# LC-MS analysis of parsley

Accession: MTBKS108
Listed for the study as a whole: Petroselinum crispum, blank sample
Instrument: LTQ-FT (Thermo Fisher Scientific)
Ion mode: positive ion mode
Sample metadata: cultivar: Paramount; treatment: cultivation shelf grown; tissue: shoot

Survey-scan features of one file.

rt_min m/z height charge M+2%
40.79 496.181 1.7e5 - -
40.83 434.202 2.4e5 1 2
40.96 455.249 2.9e5 1 -
40.96 474.254 2.8e5 1 -
41.05 495.150 1.9e5 1 -
41.25 441.233 2.4e5 1 -
41.35 553.249 1.7e5 1 -
41.45 548.143 1.8e5 1 6
41.81 455.249 2.1e5 1 -
41.85 599.197 1.3e6 1 4
41.91 344.134 3.3e5 - -
42.01 473.202 3.7e5 1 -
42.01 456.186 2.1e5 1 -
42.07 609.145 1.6e5 1 -
42.17 611.160 8.1e5 1 5
42.50 549.254 5.4e5 1 4
42.66 690.238 1.9e7 1 5
42.69 581.151 1.7e5 1 -
42.69 1280.428 1.6e5 1 32
42.78 608.219 4.8e5 1 4
42.78 429.139 2.4e5 1 -
42.81 471.150 1.9e5 1 -
42.84 503.191 1.6e6 1 2
42.84 538.229 1.8e5 1 -
42.87 704.256 4.0e5 1 8
42.92 1210.438 1.9e5 1 29
42.96 690.238 2.2e7 1 6
43.01 734.230 6.8e5 1 8
43.10 841.351 2.8e5 1 9
43.42 395.191 2.2e5 - -
43.45 720.249 2.2e6 1 5
43.45 478.276 1.8e5 2 -
43.53 503.249 5.4e5 1 2
43.53 374.145 1.8e5 1 -
43.65 734.228 3.0e6 1 6
43.65 1078.307 1.5e5 1 23
43.68 345.083 2.0e5 1 -
44.10 694.219 3.6e5 1 6
44.10 677.193 2.3e5 1 -
44.26 680.165 3.1e5 1 -
44.36 787.208 5.7e5 1 9
44.36 465.233 3.2e5 1 -
44.43 505.264 2.3e6 1 2
44.43 373.222 3.0e5 1 -
44.52 764.240 3.9e5 1 10
44.52 813.209 3.3e5 1 9
44.65 433.113 2.4e5 1 -
44.74 817.219 4.6e5 1 8
44.74 847.230 2.1e5 1 11
44.77 695.146 4.4e5 1 6
44.84 430.134 5.8e5 1 -
44.84 842.236 2.5e5 1 13
44.87 413.108 1.3e6 1 2
44.87 825.209 1.0e6 1 10
44.87 845.272 3.5e5 1 10
44.87 661.161 1.8e5 1 -
44.87 497.114 1.8e5 1 -
44.93 903.314 1.5e5 1 12
44.96 883.251 1.1e6 1 10
44.96 719.204 4.3e5 1 8
44.96 900.279 3.7e5 1 -
44.96 555.156 2.3e5 1 -
45.00 471.149 4.7e6 1 2
45.00 488.176 1.3e6 1 2
45.00 325.113 2.4e5 1 -
45.00 516.208 2.0e5 1 -
45.03 941.293 1.4e6 1 14
45.03 777.245 8.1e5 1 9
45.03 958.320 5.5e5 1 16
45.03 613.198 3.8e5 1 -
45.03 348.129 1.5e5 1 -
45.03 614.261 1.5e5 1 -
45.06 307.102 1.3e6 1 -
45.10 667.151 1.2e6 1 5
45.10 697.162 1.9e5 1 -
45.10 289.092 1.8e5 1 -
45.18 665.282 6.4e5 1 6
45.21 1035.301 7.2e5 1 18
45.21 589.192 1.7e5 1 -
45.25 977.258 2.5e5 1 14
45.28 271.060 2.5e5 1 -
45.31 433.171 2.9e5 1 -
45.34 1131.314 7.1e5 - -
45.40 565.154 2.7e7 1 -
45.40 271.060 4.2e5 1 -
45.43 1129.239 2.6e5 1 19
45.43 565.122 2.3e5 - -
45.43 1132.317 2.0e5 1 -
45.46 565.142 1.3e6 1 3
45.49 1129.303 3.8e6 1 -
45.49 567.161 7.6e5 1 -
45.66 371.207 1.4e5 1 -
45.69 993.289 2.5e5 1 20
45.78 429.139 3.8e5 1 -
45.78 873.210 1.8e5 1 12
45.78 446.166 1.5e5 1 -
45.81 599.198 2.5e5 1 5
45.97 695.293 2.7e5 1 6
45.97 1159.316 2.4e5 1 22
46.06 1189.326 6.1e5 1 20
46.26 667.151 1.5e5 1 -
46.38 301.070 1.8e5 - -
46.48 1189.324 2.5e6 1 20
46.48 595.151 5.7e5 1 5
46.48 301.071 2.3e5 1 -
46.50 595.164 1.4e7 1 3
46.50 1189.253 2.2e5 1 20
46.71 373.222 3.8e5 1 -
46.74 535.109 1.7e5 1 -
46.92 651.154 4.0e6 1 5
46.99 565.155 3.4e5 - -
46.99 663.266 2.1e5 1 6
47.30 433.113 9.7e5 1 1
47.33 737.230 2.5e5 1 9
47.44 679.297 1.6e6 1 6
47.44 900.380 2.3e5 1 13
47.44 677.283 1.7e5 1 47
47.50 653.171 6.1e5 1 6
47.54 1119.379 6.7e5 1 20
47.57 937.451 8.1e5 1 13
47.57 469.228 7.7e5 1 2
47.57 486.255 3.7e5 1 -
47.57 339.092 2.7e5 1 -
47.63 1302.311 1.7e6 1 12
47.66 271.060 3.5e5 - -
47.77 614.315 2.0e5 - -
47.77 691.104 1.7e5 - -
47.79 651.113 7.4e5 1 16
47.79 271.060 5.2e5 1 -
47.79 517.718 1.5e5 - -
47.82 651.154 7.5e7 1 5
47.82 614.325 1.7e5 - -
47.82 691.114 1.5e5 - -
47.82 964.826 1.5e5 - -
47.87 562.952 1.4e5 - -
47.90 552.884 1.8e5 - -
48.09 1301.307 2.7e6 - -
48.29 1331.320 1.0e6 1 24
48.32 598.228 1.1e7 1 4
48.55 457.207 2.3e5 1 -
48.60 301.071 2.0e5 - -
48.66 1364.340 2.1e5 - -
48.68 681.118 2.7e5 - -
48.71 681.165 3.2e7 1 5
48.74 1361.328 2.0e6 1 29
48.74 429.139 1.0e6 1 -
48.74 446.166 1.0e6 1 -
48.74 681.144 1.0e6 1 -
48.77 677.194 2.5e5 1 8
48.77 474.197 1.5e5 1 -
48.80 857.274 5.0e5 1 12
48.80 497.114 1.4e5 1 -
48.83 874.300 3.9e5 1 10
48.83 411.129 3.6e5 1 -
48.83 393.118 2.1e5 1 -
48.86 1109.302 7.2e5 1 20
48.89 614.333 1.7e5 - -
48.92 647.273 1.6e5 1 -
48.94 679.296 1.6e7 1 4
48.94 522.224 1.8e5 1 -
48.99 614.315 1.7e5 - -
49.02 642.219 2.6e6 1 7
49.26 737.154 7.6e6 1 6
49.26 677.283 2.2e5 1 -
49.32 652.160 4.3e5 - -
49.38 459.223 6.0e5 1 -
49.43 651.155 1.5e6 - -
49.46 665.208 4.5e5 1 6
49.54 823.230 6.4e5 1 9
49.79 553.156 1.6e5 1 -
49.98 271.060 2.3e5 1 -
50.02 519.112 1.3e7 1 2
50.02 1037.221 1.0e6 1 18
50.11 767.168 3.3e5 1 9
50.17 483.135 1.8e5 1 -
50.20 613.270 1.3e6 1 4
50.20 630.297 3.1e5 1 6
50.25 555.229 1.7e5 1 4
50.28 572.255 1.6e5 1 -
50.34 598.229 1.5e5 1 -
50.52 512.270 1.6e5 1 -
50.52 495.244 1.5e5 1 -
50.55 737.192 7.8e5 1 7
50.58 679.188 2.0e5 1 9
50.61 654.297 1.5e5 1 -
50.76 677.281 1.4e6 1 5
50.91 549.111 2.1e5 1 3
50.94 549.123 4.5e6 1 3
50.94 1097.242 4.1e5 1 18
51.00 593.208 1.4e5 1 -
51.25 857.214 2.4e5 1 12
51.56 466.265 1.8e5 - -
51.65 693.166 3.6e5 1 6
51.65 890.497 1.9e5 1 15
51.68 751.207 2.1e6 1 6
51.68 607.166 5.5e5 1 5
51.75 557.281 6.6e5 1 3
51.75 689.323 5.9e5 1 7
51.75 849.470 2.2e5 1 13
51.75 821.366 2.0e5 1 11
51.75 717.427 2.0e5 1 11
51.75 981.513 1.7e5 1 13
51.79 866.496 9.5e5 1 9
51.79 442.265 5.4e5 1 -
51.79 425.238 3.0e5 1 -
51.93 425.093 2.5e5 1 -
51.93 598.271 1.8e5 1 6
51.96 721.233 1.6e6 1 6
52.05 695.181 9.9e5 1 6
52.28 827.202 6.7e5 1 11
52.31 793.218 1.9e5 1 9
52.51 797.192 4.2e5 1 11
52.51 533.195 1.8e5 1 -
52.61 849.244 1.8e5 1 11
52.89 1099.599 1.9e5 1 -
53.13 1021.318 4.1e5 1 17
53.22 635.160 5.4e5 1 5
53.62 805.219 1.4e5 1 -
53.75 655.166 1.5e5 1 7
53.85 807.231 5.4e6 1 8
54.38 625.155 5.6e5 1 6
54.38 951.350 1.6e5 1 15
54.55 837.245 3.3e5 1 10
54.55 661.287 2.0e5 1 8
54.74 619.276 1.6e5 1 8
54.91 807.235 1.7e5 1 10
54.97 528.302 1.9e5 1 -
55.03 618.190 1.9e5 - -
55.13 559.144 4.5e6 1 3
55.13 395.097 8.8e5 1 2
55.13 617.187 6.4e5 - -
55.13 1117.284 5.8e5 1 23
55.13 951.351 3.5e5 1 17
55.23 576.171 5.5e5 1 5
55.26 654.091 1.6e5 - -
55.69 631.276 2.6e5 1 -
55.89 634.213 1.6e6 1 6
55.89 1250.397 3.8e5 1 32
55.89 644.147 1.7e5 2 -
55.89 655.143 1.6e5 1 -
55.93 617.185 8.1e6 1 4
55.93 1233.369 1.9e6 1 24
55.93 471.150 1.9e6 1 2
55.93 1069.320 1.3e6 1 19
55.93 905.273 7.6e5 1 14
55.96 453.139 3.8e6 1 2
56.06 1192.354 3.0e5 1 29
56.06 721.199 2.3e5 1 -
56.06 563.835 1.5e5 - -
56.09 1175.326 2.6e6 1 19
56.09 1011.278 1.2e6 1 16
56.09 847.231 8.3e5 1 16
56.09 865.242 1.7e5 1 -
56.18 678.307 2.2e5 1 -
56.21 614.308 2.0e5 - -
56.21 552.876 1.8e5 - -
56.21 691.094 1.7e5 - -
56.24 576.172 1.5e6 1 6
56.24 843.097 1.6e5 - -
56.27 413.108 2.0e6 1 -
56.27 560.148 2.0e6 1 3
56.27 807.199 7.8e5 1 -
56.27 559.130 3.8e5 1 -
56.27 541.135 2.1e5 1 -
56.27 964.826 2.0e5 - -
56.27 519.212 1.8e5 1 -
56.27 967.421 1.5e5 - -
56.30 1120.295 3.8e5 1 8
56.30 614.299 2.1e5 - -
56.30 1348.332 1.8e5 - -
56.30 962.245 1.7e5 - -
56.30 395.091 1.7e5 - -
56.34 395.097 5.8e6 1 1
56.34 954.239 8.5e5 - -
56.34 552.869 2.0e5 - -
56.34 691.083 1.8e5 - -
56.37 559.144 8.5e6 - -
56.37 1117.219 5.4e5 - -
56.37 1183.280 4.2e5 1 26
56.37 614.278 1.9e5 - -
56.37 597.101 1.6e5 1 -
56.40 1117.281 7.5e6 1 18
56.40 436.124 3.1e5 1 -
56.40 1347.328 2.4e5 - -
56.40 516.973 1.5e5 - -
56.43 789.187 3.0e6 1 9
56.43 614.286 2.2e5 - -
56.43 691.067 1.9e5 - -
56.43 517.717 1.8e5 - -
56.43 562.953 1.6e5 - -
56.46 1118.222 3.2e5 - -
56.46 955.242 2.7e5 1 -
56.46 789.156 2.2e5 1 -
56.50 953.235 1.8e6 - -
56.50 552.860 1.9e5 - -
56.53 1134.313 8.0e5 1 24
56.59 865.175 1.6e5 2 -
56.66 654.091 1.6e5 1 15
56.75 631.276 2.3e5 1 -
56.94 833.249 9.6e5 1 9
56.94 473.144 3.9e5 1 3
57.01 651.156 1.7e5 - -
57.08 1191.282 2.3e5 1 24
57.91 305.102 6.1e5 1 1
58.13 559.145 2.4e5 - -
58.16 735.211 2.1e6 1 7
58.19 663.302 8.5e5 1 6
58.59 617.186 1.6e5 1 8
58.86 735.212 2.5e5 1 8
59.06 645.292 3.9e5 1 6
59.26 559.144 5.8e5 1 4
60.12 645.272 2.0e5 1 8
60.15 645.290 6.9e6 1 4
60.15 613.266 1.7e5 1 8
62.43 1112.624 2.2e5 - -
62.43 1148.391 1.8e5 - -
62.47 1112.122 3.6e5 - -
62.47 1111.872 3.0e5 1 -
62.59 1112.373 3.4e5 1 -
64.63 316.284 4.5e5 1 1
65.05 649.343 2.3e5 1 6
67.73 217.049 2.2e5 1 -
68.07 1210.149 1.6e5 - -
68.11 1209.899 1.5e5 - -
69.28 1335.045 1.8e5 3 -
70.73 1092.316 1.6e5 1 -
70.90 583.255 1.6e5 1 6
71.18 217.048 2.5e5 - -
71.22 247.060 5.7e5 1 -
71.34 217.049 1.1e6 1 -
71.43 247.060 2.9e5 - -
71.46 258.076 1.6e5 1 -
71.49 217.049 1.2e6 1 1
71.64 677.374 6.0e5 1 8
71.64 694.400 2.9e5 1 8
71.64 659.363 1.8e5 1 8
71.67 217.050 6.6e5 - -
71.83 217.049 3.9e5 - -
72.35 404.207 2.2e5 1 -
72.38 387.180 4.1e5 1 3
72.38 811.308 3.4e5 1 9
72.38 790.379 3.2e5 1 13
72.38 425.136 2.4e5 1 7
72.78 469.279 5.1e5 1 4
72.78 504.316 3.2e5 1 -
72.81 487.290 3.9e5 1 3
72.81 325.237 1.8e5 1 -
73.07 614.294 1.9e5 - -
73.07 552.871 1.6e5 - -
73.13 505.164 4.5e5 1 8
73.13 253.083 3.0e5 - -
73.13 843.097 1.5e5 - -
73.16 253.086 7.3e6 1 1
73.16 614.287 1.9e5 - -
73.16 964.826 1.6e5 - -
73.16 552.862 1.6e5 - -
73.16 562.952 1.6e5 - -
73.22 614.278 1.9e5 - -
73.22 552.852 1.7e5 - -
73.27 254.089 1.0e6 - -
73.34 599.409 1.1e6 1 8
73.84 615.404 1.5e5 1 8
74.76 476.277 2.0e5 1 2
75.04 317.102 1.1e6 1 1
75.13 750.198 2.2e5 2 -
75.13 601.137 1.5e5 - -
75.16 615.140 1.7e5 2 -
75.21 592.650 3.5e5 2 -
75.21 614.281 2.1e5 - -
75.21 691.055 1.7e5 - -
75.21 552.851 1.7e5 - -
75.23 203.034 3.1e5 1 -
75.23 328.118 2.0e5 1 -
75.23 203.033 1.7e5 - -
75.23 843.097 1.6e5 - -
75.26 573.175 1.8e6 1 6
75.26 735.191 6.2e5 2 -
75.26 878.233 2.2e5 2 -
75.26 964.827 2.1e5 - -
75.26 962.244 1.9e5 - -
75.26 517.717 1.8e5 - -
75.26 519.212 1.8e5 1 -
75.26 691.067 1.7e5 - -
75.26 750.205 1.7e5 - -
75.26 562.953 1.6e5 - -
75.26 967.423 1.6e5 - -
75.26 516.972 1.6e5 - -
75.26 562.073 1.5e5 - -
75.26 614.742 1.5e5 - -
75.26 612.646 1.4e5 - -
75.29 287.091 1.2e7 1 1
75.29 477.606 4.5e5 2 -
75.29 592.149 4.4e5 1 -
75.32 600.135 6.7e5 2 -
75.32 614.261 1.6e5 - -
75.38 203.034 2.7e5 - -
75.38 614.286 1.9e5 - -
75.38 552.858 1.6e5 - -
75.45 746.281 2.0e5 1 11
75.92 679.390 2.3e5 1 9
